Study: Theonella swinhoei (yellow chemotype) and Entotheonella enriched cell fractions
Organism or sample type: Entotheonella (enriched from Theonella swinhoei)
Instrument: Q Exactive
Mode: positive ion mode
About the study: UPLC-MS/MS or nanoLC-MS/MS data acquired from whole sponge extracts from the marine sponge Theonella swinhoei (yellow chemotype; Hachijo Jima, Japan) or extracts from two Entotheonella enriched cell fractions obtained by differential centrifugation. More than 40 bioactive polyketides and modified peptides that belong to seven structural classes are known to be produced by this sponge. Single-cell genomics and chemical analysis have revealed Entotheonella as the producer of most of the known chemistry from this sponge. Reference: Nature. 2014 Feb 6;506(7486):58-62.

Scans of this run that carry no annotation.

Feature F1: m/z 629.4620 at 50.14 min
227.2004 100
278.2840 81
175.1329 53
264.2683 52
233.1745 26
228.2037 18
279.2874 16
413.2651 10
265.2720 8
355.0701 6
291.2160 6
357.0678 5
356.0703 5
309.2274 5
389.2502 5
621.4180 5
176.1364 4
505.3332 4

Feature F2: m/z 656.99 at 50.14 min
173.1325 100
357.2422 30
175.1329 27
227.2004 21
174.1358 13
157.1223 11
185.1325 11
233.1744 10
358.2455 7
255.2101 6
563.3765 4
621.4200 4
159.1172 3
447.2934 3
228.2037 3
265.1948 3
290.2848 3
505.3317 3

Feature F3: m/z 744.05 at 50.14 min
741.5488 100
359.0282 65
195.0030 53
299.0616 52
355.0698 39
285.0093 36
175.1330 29
360.0287 23
300.0620 19
309.2786 18
167.0555 17
199.1693 16
225.0429 15
227.2004 13
184.0733 13
157.1224 13
361.0261 13
356.0705 12

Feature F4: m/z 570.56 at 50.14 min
257.2473 100
258.2507 21
285.2779 15
227.2003 11
175.1329 10
157.1223 6
275.2577 6
233.1745 3
309.2783 3
149.0233 3
284.2944 3
286.2810 3
159.1379 3
228.2034 2
259.2534 2
149.1324 2

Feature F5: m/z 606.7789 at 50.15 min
175.1329 100
255.2317 50
157.1223 45
233.1746 32
191.1430 21
133.0860 20
149.0233 15
159.1375 12
227.2005 11
256.2629 10
591.5457 10
256.2340 10
270.2781 9
176.1363 8
291.2163 8
282.2785 8
389.2493 8
563.3750 7

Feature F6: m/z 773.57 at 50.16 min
175.1330 100
184.0734 60
233.1747 44
413.2664 32
355.0702 23
383.2039 21
299.0619 20
351.1952 19
711.2461 19
563.3768 16
359.0284 16
679.4593 16
285.0093 16
737.5038 15
621.4184 15
365.2096 15
505.3325 14
447.2944 14

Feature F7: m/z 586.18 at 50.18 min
257.2473 100
285.2786 47
227.2005 46
258.2508 22
175.1330 21
271.2629 18
286.2818 10
157.1224 10
272.2665 9
228.2041 8
233.1746 6
275.2583 5
149.0235 4
309.2783 4
171.1383 4
149.1325 3
135.1171 3
133.0861 3

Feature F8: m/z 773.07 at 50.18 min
175.1330 100
184.0734 66
233.1746 46
413.2659 32
383.2043 28
351.1967 20
737.5001 17
679.4584 17
711.2433 16
307.2613 16
621.4186 16
447.2941 13
227.2004 12
414.2679 12
389.2491 11
563.3780 11
585.4288 11
365.2075 11

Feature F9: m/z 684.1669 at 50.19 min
604.5266 100
602.5115 96
175.1328 74
603.5146 59
359.0278 45
605.5305 38
149.0234 31
355.0697 30
157.1223 29
233.1743 29
278.2840 26
299.0609 26
285.0089 23
264.2685 20
162.1125 18
225.0426 16
665.5855 15
191.1432 14

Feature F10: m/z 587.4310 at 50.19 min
257.2473 100
285.2786 53
258.2509 22
175.1329 17
286.2819 14
227.2005 9
157.1224 8
255.2321 7
275.2578 5
228.2042 5
233.1743 5
413.2661 4
149.0235 4
133.0861 3
159.1379 3
259.2549 3
304.2610 3
563.3784 2

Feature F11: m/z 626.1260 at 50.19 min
227.2004 100
175.1329 55
282.2785 28
157.1223 27
149.0233 26
270.2786 24
233.1745 20
283.2835 19
355.0689 19
299.0619 16
606.5638 16
285.0093 16
271.2832 13
461.3062 11
238.2525 11
359.0287 10
226.2533 10
621.4180 9

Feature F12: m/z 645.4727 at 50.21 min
278.2840 100
175.1328 60
264.2685 39
157.1223 22
233.1746 22
149.0233 17
279.2877 16
290.2835 11
291.2868 10
191.1428 8
447.2906 8
292.2988 7
621.4180 7
389.1602 7
227.1998 6
383.0876 6
505.3344 6
159.1379 6
